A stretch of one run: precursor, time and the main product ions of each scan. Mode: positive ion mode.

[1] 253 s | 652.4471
133.0931=100
164.0784=12
175.1061=12
177.1209=66
182.0903=20
221.1486=18
265.1780=9
635.4177=22
636.4247=11
652.4504=12

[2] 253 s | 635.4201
131.0762=12
133.0925=100
164.0776=22
177.1216=37
180.1101=14
182.0907=13
283.1583=10
291.1852=12
309.1934=9
589.3317=10

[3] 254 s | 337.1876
120.0856=40
136.0830=42
164.0794=100
180.1115=63
182.0923=33
189.0548=32
196.0997=38
207.0653=35
233.0806=30
337.1842=62

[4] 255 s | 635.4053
133.0900=73
164.0749=47
177.1176=30
180.1079=38
182.0855=50
311.1490=52
315.1435=52
452.2340=100
478.2125=32
619.2938=33

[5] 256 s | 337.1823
120.0839=9
124.0814=8
136.0803=56
138.0957=7
150.0964=12
164.0755=100
168.1048=8
180.1090=18
182.0878=21
233.0753=7

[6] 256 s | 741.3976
130.0891=1
164.0727=1
180.1028=1
182.0833=1
183.0839=1
215.1415=1
230.1181=1
299.1728=1
484.2970=1
741.3981=100

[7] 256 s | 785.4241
120.0841=1
133.0879=1
180.1034=2
181.0472=1
182.0840=2
220.1316=1
276.1205=1
328.2008=1
459.2401=1
785.4252=100

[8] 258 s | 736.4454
99.0463=17
133.0878=100
155.0723=41
173.0827=17
175.0992=14
177.1145=60
261.1373=15
719.4192=45
720.4254=21
736.4456=19

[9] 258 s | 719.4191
99.0467=16
111.0458=24
133.0880=100
155.0724=57
173.0848=12
175.0994=14
177.1141=39
199.0986=12
341.1870=21
717.3764=33

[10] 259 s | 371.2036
99.0452=29
136.0785=30
180.1055=43
188.0719=100
200.0742=36
228.0679=62
246.1266=28
305.1612=35
331.1763=30
347.1720=40

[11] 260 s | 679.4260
131.0730=7
133.0886=100
175.0990=9
177.1150=62
180.1051=8
221.1411=12
343.1718=93
344.1764=21
510.2367=12
511.2384=10

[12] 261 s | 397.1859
118.0683=18
131.0758=5
144.0842=7
146.0997=5
164.0742=14
190.0907=75
191.0935=9
351.1794=100
352.1818=17
397.1853=6

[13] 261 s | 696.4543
133.0892=100
134.0907=13
175.0981=10
177.1161=52
180.1042=23
221.1436=17
309.2008=11
347.1915=13
373.1500=14
679.4332=10

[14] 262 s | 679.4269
133.0889=100
136.0785=33
147.0474=33
177.1176=29
180.1062=90
303.1682=32
343.1716=86
344.1738=47
347.1934=98
348.1950=34

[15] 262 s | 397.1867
118.0685=23
131.0760=7
144.0849=8
146.1003=7
164.0746=21
190.0910=96
191.0936=12
351.1799=100
352.1832=23
397.1845=6

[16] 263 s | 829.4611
133.0874=1
136.0773=1
177.1151=1
180.1045=3
215.1428=1
293.1900=1
397.1847=1
399.1962=1
426.1772=1
829.4612=100

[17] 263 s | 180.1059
90.9612=11
106.0675=31
119.0019=12
120.0832=100
121.0904=56
124.0741=11
134.0984=19
136.0785=24
147.0761=16
180.1040=36

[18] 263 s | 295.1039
131.0900=24
180.1059=100
181.1018=30
188.0773=27
197.1140=22
199.1189=22
201.0748=23
247.0798=50
248.0867=34
253.0931=21

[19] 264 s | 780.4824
99.0467=14
111.0469=18
133.0897=100
155.0742=40
173.0851=14
177.1162=60
287.1563=13
763.4557=40
764.4543=18
780.4813=25

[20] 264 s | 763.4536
99.0464=23
111.0465=20
125.0633=15
133.0892=100
155.0748=39
175.1008=18
177.1167=63
178.1197=15
199.1014=16
761.4160=23

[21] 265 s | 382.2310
99.0465=80
111.0479=77
125.0649=38
129.0577=39
133.0896=100
144.0810=62
155.0748=47
177.1173=46
180.1061=46
233.0763=37

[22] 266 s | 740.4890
131.0733=7
133.0905=100
134.0935=8
175.1021=8
177.1178=55
221.1456=13
265.1737=8
723.4598=19
724.4632=10
740.4872=17

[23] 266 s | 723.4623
131.0748=9
133.0905=100
134.0939=8
159.1043=6
175.1010=12
177.1171=44
180.1068=13
219.1267=9
221.1443=10
265.1680=8

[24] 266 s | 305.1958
108.0820=5
120.0846=13
121.0924=13
124.0794=3
138.0956=21
156.0831=6
162.0952=7
180.1076=100
181.1098=19
186.0425=3

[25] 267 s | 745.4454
133.0890=1
180.1075=1
371.1999=1
416.0978=1
461.3078=1
741.4125=2
742.4174=6
743.3275=1
743.4201=2
745.4457=100

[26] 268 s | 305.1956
108.0845=7
120.0843=9
121.0918=11
124.0792=8
138.0954=22
162.0966=8
166.0910=7
180.1074=100
181.1119=10
245.1721=6

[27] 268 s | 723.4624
120.0859=25
126.0948=17
133.0894=100
136.0803=16
177.1171=31
180.1098=56
187.1086=19
314.1696=25
419.1958=17
578.2591=16

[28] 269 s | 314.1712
107.0533=42
126.0962=100
133.0692=60
145.0700=36
161.0652=32
179.0766=32
196.1409=32
208.1413=24
236.1363=44
263.1162=27

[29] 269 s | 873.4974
130.0865=5
133.0916=5
180.1074=13
258.1159=4
288.1301=5
293.1954=10
305.1978=5
527.2062=5
571.2069=4
873.4960=100

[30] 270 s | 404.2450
99.0477=75
100.0558=24
111.0483=52
122.0697=44
129.0599=28
133.0905=100
144.0833=42
155.0761=48
173.0863=24
177.1161=41

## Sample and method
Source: Homo sapiens
Mass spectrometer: maXis
Study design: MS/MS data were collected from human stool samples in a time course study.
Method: maXis instrument, MS/MS
Material: stool
Title: Human Stool Study from Human Stool
Keywords: Human, Time Course, Stool
